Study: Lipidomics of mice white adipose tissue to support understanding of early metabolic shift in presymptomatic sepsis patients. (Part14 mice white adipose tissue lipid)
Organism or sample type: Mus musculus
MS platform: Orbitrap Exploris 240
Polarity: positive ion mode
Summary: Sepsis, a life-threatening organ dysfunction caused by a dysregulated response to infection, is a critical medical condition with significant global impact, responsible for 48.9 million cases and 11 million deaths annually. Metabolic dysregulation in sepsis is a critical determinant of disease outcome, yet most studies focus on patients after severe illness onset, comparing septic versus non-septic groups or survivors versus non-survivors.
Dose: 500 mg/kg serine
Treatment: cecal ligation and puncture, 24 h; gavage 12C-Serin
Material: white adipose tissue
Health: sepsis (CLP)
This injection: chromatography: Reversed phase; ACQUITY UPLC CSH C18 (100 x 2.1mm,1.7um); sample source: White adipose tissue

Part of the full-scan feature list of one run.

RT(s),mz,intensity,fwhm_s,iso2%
396,723.143,1.0e7,8,61
396,685.187,9.5e6,7,57
396,744.260,1.1e7,8,48
400,759.588,6.4e6,6,11
402,744.554,5.0e6,7,12
406,703.575,5.5e7,6,10
413,806.569,9.7e6,8,25
423,738.647,5.8e6,8,11
432,744.260,2.2e8,7,53
432,772.292,6.8e6,7,59
435,732.554,1.2e7,10,14
435,536.165,1.1e7,7,32
443,764.523,4.2e6,7,14
444,782.569,3.4e7,8,13
453,760.201,5.3e7,7,59
453,816.263,5.6e6,7,-
454,894.278,5.2e6,9,68
455,852.230,2.5e7,9,66
455,908.293,6.3e6,9,73
456,880.262,1.3e7,8,67
458,808.585,9.8e6,13,-
461,804.264,1.3e7,8,58
462,776.232,4.3e7,8,59
462,669.155,5.3e6,8,46
462,758.569,3.5e8,8,13
462,741.195,2.7e7,7,57
462,780.551,1.2e7,7,-
463,818.279,4.8e6,8,61
472,728.266,4.8e6,7,50
472,700.234,6.4e7,7,51
475,784.585,7.9e7,12,14
475,430.380,1.9e7,8,4
475,429.373,1.4e7,8,-
477,740.522,4.4e6,9,13
485,889.232,4.6e6,8,-
485,202.078,1.3e7,9,-
486,980.333,3.7e7,8,81
486,925.149,6.2e6,8,51
486,925.173,5.3e6,8,45
487,924.270,9.3e8,8,81
487,966.317,1.2e7,8,74
487,945.199,7.0e6,8,82
487,925.393,5.9e6,8,46
487,743.175,5.5e6,8,51
487,890.233,4.7e6,8,-
487,952.301,4.0e7,10,83
487,850.251,1.4e7,9,63
487,355.070,4.5e6,8,19
489,891.231,4.1e6,8,-
492,908.293,1.3e7,9,-
492,911.292,5.2e6,9,-
494,852.230,2.9e7,8,68
494,894.278,6.5e6,9,69
494,753.613,6.5e7,9,12
494,880.262,1.7e7,6,71
494,910.293,1.0e7,9,-
494,857.185,4.7e6,8,-
494,817.192,4.1e6,8,67
496,752.607,4.2e6,9,-
497,716.523,1.3e7,8,11
500,776.232,5.4e6,9,60
502,748.528,9.3e6,9,12
505,700.235,5.0e6,8,43
510,606.509,8.2e6,9,9
510,758.570,5.2e6,3,13
513,742.538,8.1e6,11,13
536,772.585,8.1e6,11,13
541,632.525,3.2e7,8,11
541,1104.171,4.3e6,10,101
542,637.480,1.4e7,8,11
542,653.454,9.2e6,8,15
543,660.556,8.4e6,9,12
543,724.528,1.3e7,10,11
547,731.606,4.2e6,11,12
549,834.601,5.2e6,11,16
557,734.569,3.4e7,11,11
575,818.279,1.5e8,8,61
575,760.585,5.9e7,12,13
575,846.311,5.5e6,8,56
576,926.251,4.7e6,10,79
578,610.184,1.8e7,8,39
588,538.519,5.4e6,9,9
591,792.554,5.7e6,10,14
592,810.601,3.4e7,10,14
593,786.601,2.2e7,13,13
594,834.220,2.2e7,9,65
594,936.233,4.9e6,9,80
595,894.187,4.7e7,9,76
595,922.218,1.3e7,9,76
602,582.509,7.2e6,9,8
602,587.465,4.3e6,9,9
614,984.236,1.4e7,10,81
616,786.601,4.8e8,10,13
616,808.583,2.0e7,9,-
617,824.557,4.4e6,9,19
620,630.458,9.5e6,10,11
621,812.616,9.1e6,11,13
621,1203.971,7.7e6,9,37
621,658.540,4.6e6,9,12
622,1044.203,1.2e7,10,95
622,718.538,4.4e6,11,-
622,608.525,1.2e8,9,9
622,613.480,4.2e7,9,9
622,629.454,2.3e7,10,-
622,636.556,1.5e7,8,10
622,573.487,4.9e6,9,10
623,650.572,6.6e6,9,9
628,774.253,3.8e7,9,60
630,862.251,1.0e7,10,-
630,865.250,4.4e6,8,16
632,863.252,8.2e6,9,-
632,834.220,9.2e7,10,69
632,817.193,7.4e6,10,63
633,202.078,1.0e7,11,-
633,1041.337,7.0e6,11,-
634,1005.286,1.2e7,11,-
635,1026.320,2.5e7,11,-
635,1040.334,8.6e6,10,-
635,1030.318,7.4e6,11,-
635,1042.338,7.1e6,10,34
636,998.289,6.2e8,11,90
636,1054.351,2.5e7,10,93
636,1006.288,4.6e6,10,-
638,736.543,7.4e7,10,13
638,768.554,1.6e7,10,13
638,680.480,1.3e7,10,12
639,1028.320,2.1e7,11,-
639,663.454,1.8e7,9,12
639,744.554,4.4e6,12,-
639,708.512,1.5e7,9,13
639,722.528,7.3e6,9,15
647,984.237,8.7e6,11,87
660,835.220,7.2e6,10,39
660,337.274,4.9e6,8,-
660,634.540,4.0e8,8,10
660,639.496,7.4e7,12,10
660,655.470,3.6e7,12,14
660,676.588,1.5e7,12,-
660,617.514,1.5e7,9,11
660,608.525,1.2e7,9,10
660,834.220,8.3e6,10,-
660,690.603,5.2e6,12,13
660,599.503,4.7e6,10,13
661,1256.003,1.1e7,11,39
662,744.554,2.4e7,9,-
662,662.572,2.8e7,12,12
664,812.616,6.5e6,11,14
664,1045.204,4.7e6,28,-
676,1044.204,4.7e6,28,-
677,1046.203,4.3e6,29,-
690,834.220,2.5e7,11,-
690,837.218,8.8e6,11,20
692,836.219,1.7e7,11,-
711,800.616,4.2e6,15,14
733,984.237,7.2e6,12,83
741,684.203,1.4e7,11,50
757,584.525,4.2e6,11,-
758,589.480,4.8e6,11,9
759,892.298,9.6e7,11,72
763,788.616,2.4e7,15,14
766,908.239,9.5e6,11,79
774,1040.299,6.4e6,14,94
785,1012.268,7.3e6,5,95
786,984.237,2.9e7,7,86
787,676.551,7.0e6,6,11
789,610.540,5.0e8,4,9
789,615.496,1.1e8,5,9
789,631.470,2.8e7,5,15
789,1208.002,2.6e7,5,34
789,638.572,2.1e7,4,10
789,313.274,1.7e7,4,-
789,337.274,1.3e7,5,-
789,593.514,1.2e7,5,10
789,652.588,1.1e7,5,12
790,774.253,3.7e7,4,53
790,575.503,2.6e7,4,10
790,667.177,1.3e7,4,52
790,757.226,9.1e6,4,57
792,1072.308,1.3e9,4,101
792,1128.370,7.5e7,4,106
792,1100.337,2.4e7,5,94
792,1114.351,1.9e7,5,88
792,355.070,6.9e6,3,-
792,1093.236,6.6e6,4,89
792,1038.271,6.4e6,3,-
792,203.086,5.9e6,4,-
792,1073.430,5.5e6,4,-
792,1075.459,5.3e6,3,-
792,1113.333,5.1e6,6,-
792,1037.270,4.7e6,4,-
792,299.062,4.5e6,5,-
793,202.078,2.8e7,5,-
793,1073.156,9.4e6,4,61
793,1073.187,7.4e6,3,-
793,359.029,5.3e6,4,-
794,984.237,4.4e7,8,83
794,1040.301,2.3e7,4,79
794,967.210,8.9e6,4,95
795,848.272,6.7e7,3,-
795,746.570,1.5e7,4,13
795,1058.255,6.4e6,4,75
795,814.634,4.6e6,4,-
795,636.556,1.0e9,4,10
795,641.512,1.3e8,5,10
795,849.273,5.9e7,3,46
795,1260.034,3.5e7,5,36
795,619.530,2.8e7,4,10
795,339.289,1.3e7,4,-
795,337.274,1.3e7,4,-
795,662.572,6.8e6,5,-
796,601.519,4.0e7,5,10
796,657.486,3.7e7,5,14
796,664.587,2.2e7,5,13
796,678.604,1.6e7,5,13
797,702.567,6.9e6,3,-
799,774.253,5.6e6,4,60
800,536.613,7.1e6,4,8
802,662.572,5.0e6,9,-
803,908.239,7.3e6,3,72
804,1100.267,1.1e7,5,99
804,1072.234,4.2e6,5,96
804,1044.204,1.8e7,5,94
804,1134.254,1.1e7,6,103
804,1190.316,5.1e6,6,110
806,744.206,5.3e6,4,58
806,799.669,4.6e6,5,15
806,1194.221,4.3e6,26,101
807,924.270,7.4e6,4,79
808,624.556,5.6e6,5,8
810,984.237,5.8e7,4,87
810,1040.299,1.7e7,4,91
810,786.308,1.1e7,4,52
810,1012.267,1.1e7,4,85
810,1026.284,6.5e6,4,89
810,990.182,4.6e6,4,59
813,924.270,4.6e7,3,78
813,952.301,5.5e6,3,82
815,966.317,3.1e8,3,82
815,1022.380,1.1e7,3,76
815,994.348,6.5e6,3,71
816,982.258,2.2e7,3,-
816,1038.320,6.0e6,3,-
816,892.298,5.0e6,3,59
817,1146.327,1.1e9,3,110
817,1202.389,7.8e7,4,-
817,1174.356,2.7e7,3,107
817,202.078,2.3e7,4,-
817,1188.366,1.7e7,3,96
817,1147.159,7.8e6,3,72
817,1147.197,7.5e6,3,62
817,1167.256,6.8e6,3,95
817,1187.352,5.3e6,3,-
817,1147.461,5.1e6,3,-
817,355.070,4.5e6,4,-
818,813.684,7.4e7,5,14
819,652.551,1.1e7,4,12
819,835.666,7.1e6,5,19
819,809.651,5.0e6,3,13
820,787.669,5.0e7,4,14
820,758.222,3.1e7,3,60
820,924.270,1.9e7,4,76
820,1134.254,1.5e7,5,108
820,1191.312,1.1e7,4,69
821,1160.002,1.3e7,3,30
821,1190.311,9.0e6,3,-
821,607.470,6.8e6,4,17
821,591.496,2.5e7,3,8
821,678.567,2.3e7,5,12
821,586.541,1.3e7,4,11
821,551.503,7.2e6,4,9
821,683.523,6.6e6,5,11
823,742.282,7.1e6,4,55
823,1186.018,7.1e6,3,31
823,1443.257,4.3e6,5,82
823,1386.193,4.1e6,6,-
825,612.556,1.7e8,4,9
825,617.512,6.1e7,4,10
825,1212.034,2.9e7,3,35
825,577.519,2.2e7,4,8
825,633.486,1.9e7,4,14
825,595.530,9.5e6,4,8
825,654.603,7.5e6,3,10
825,313.274,7.1e6,3,-
825,922.291,6.9e7,3,-
825,704.583,5.6e7,3,13
825,662.572,1.5e7,3,-
825,760.645,1.0e7,3,12
825,1296.144,8.6e6,3,-
825,1352.206,8.5e6,3,-
825,732.614,5.2e6,4,-
825,680.481,4.3e6,17,-
825,667.528,4.2e6,4,16
826,1238.050,1.1e7,3,37
826,709.539,8.4e6,3,12
826,663.454,5.9e6,18,-
826,746.630,5.3e6,3,15
827,980.333,9.4e6,4,74
827,925.271,4.8e7,3,51
828,638.572,2.6e8,4,10
828,643.527,7.3e7,4,10
828,1264.065,2.3e7,4,41
828,659.501,2.2e7,5,16
828,666.603,1.8e7,3,-
828,603.534,1.8e7,4,10
828,339.289,1.2e7,7,-
828,621.545,7.8e6,4,9
828,952.301,6.2e6,3,74
828,664.585,5.4e6,4,-
829,680.619,8.4e6,5,13
829,1058.255,4.5e6,5,105
831,1236.177,2.2e7,8,-
831,1176.210,2.2e7,6,-
831,1292.239,1.4e7,5,-
832,1232.273,1.1e7,6,-
832,1077.286,6.3e6,4,26
832,1264.205,4.7e6,3,105
833,1026.193,3.4e7,3,95
834,664.588,3.3e7,4,-
834,669.543,1.4e7,4,11
834,685.517,5.3e6,4,18
835,646.614,5.7e6,4,-
836,1220.346,7.0e8,4,-
836,1276.408,6.1e7,3,-
836,202.078,1.5e7,5,-
836,1074.288,1.1e7,5,99
836,1262.384,1.1e7,4,108
836,1130.349,7.8e6,4,87
836,1221.161,5.4e6,3,-
836,1221.198,4.6e6,3,-
837,1248.375,1.8e7,4,-
837,1222.530,4.7e6,4,50
837,1116.242,4.2e6,4,-
838,1190.315,8.9e6,5,106
838,801.684,2.5e7,5,13
838,1136.253,7.0e6,5,-
838,1384.289,4.9e6,8,-
839,1040.336,2.5e8,3,93
839,736.543,2.0e7,57,17
839,1096.399,1.2e7,3,98
839,1237.177,1.0e7,3,71
839,1293.240,1.0e7,3,69
839,1236.176,7.9e6,3,-
839,1292.239,7.6e6,3,-
839,1326.227,6.5e6,6,-
839,1330.225,5.0e6,5,-
839,1068.366,4.7e6,3,95
840,1056.276,1.3e7,4,100
841,860.326,1.0e7,3,65
842,1176.210,5.6e7,5,-
842,1232.272,1.6e7,5,-
844,1074.287,1.3e7,5,99
844,1130.350,6.4e6,5,101
848,1116.243,4.5e7,4,108
848,1172.305,9.9e6,4,106
848,1327.228,8.5e6,10,78
848,654.567,4.5e6,7,10
849,996.310,3.4e7,3,91
850,1176.210,3.3e7,4,-
850,1232.273,1.2e7,4,-
851,680.583,3.2e7,4,12
851,832.241,1.3e7,3,64
851,685.538,1.1e7,4,11
851,736.645,8.0e6,4,13
851,701.512,6.6e6,3,16
851,722.630,5.0e6,3,14
851,708.609,4.6e6,6,-
852,966.226,1.5e7,4,79
852,816.300,5.3e6,4,68
853,706.598,2.7e7,5,-
853,202.078,1.1e7,4,-
853,711.554,8.8e6,5,15
853,762.660,5.9e6,5,14
853,1294.365,5.1e8,4,-
853,1350.427,5.2e7,4,-
853,1323.399,1.3e7,4,69
853,1336.403,9.4e6,4,-
853,1296.162,4.7e6,4,45
854,1322.397,9.4e6,4,-
855,815.700,2.4e7,5,15
857,614.572,1.1e7,4,8
857,1216.065,8.2e6,3,35
857,635.501,5.1e6,4,13
857,619.527,1.9e7,3,9
857,579.535,6.2e6,4,10
858,1056.275,1.1e7,5,97
859,1114.355,1.6e8,3,104
859,1170.417,1.3e7,3,104
859,645.543,6.7e6,5,10
860,640.588,8.2e6,5,-
860,666.603,7.4e6,4,17
860,671.559,4.3e6,5,11
861,1131.296,8.3e6,4,70
861,1130.295,7.2e6,4,-
864,648.629,1.0e7,4,11
864,670.611,6.1e6,4,10
866,934.345,8.3e6,4,75
866,1267.261,8.4e6,15,76
866,1266.261,6.3e6,15,-
867,1383.290,4.4e6,26,-
868,1368.384,3.4e8,3,-
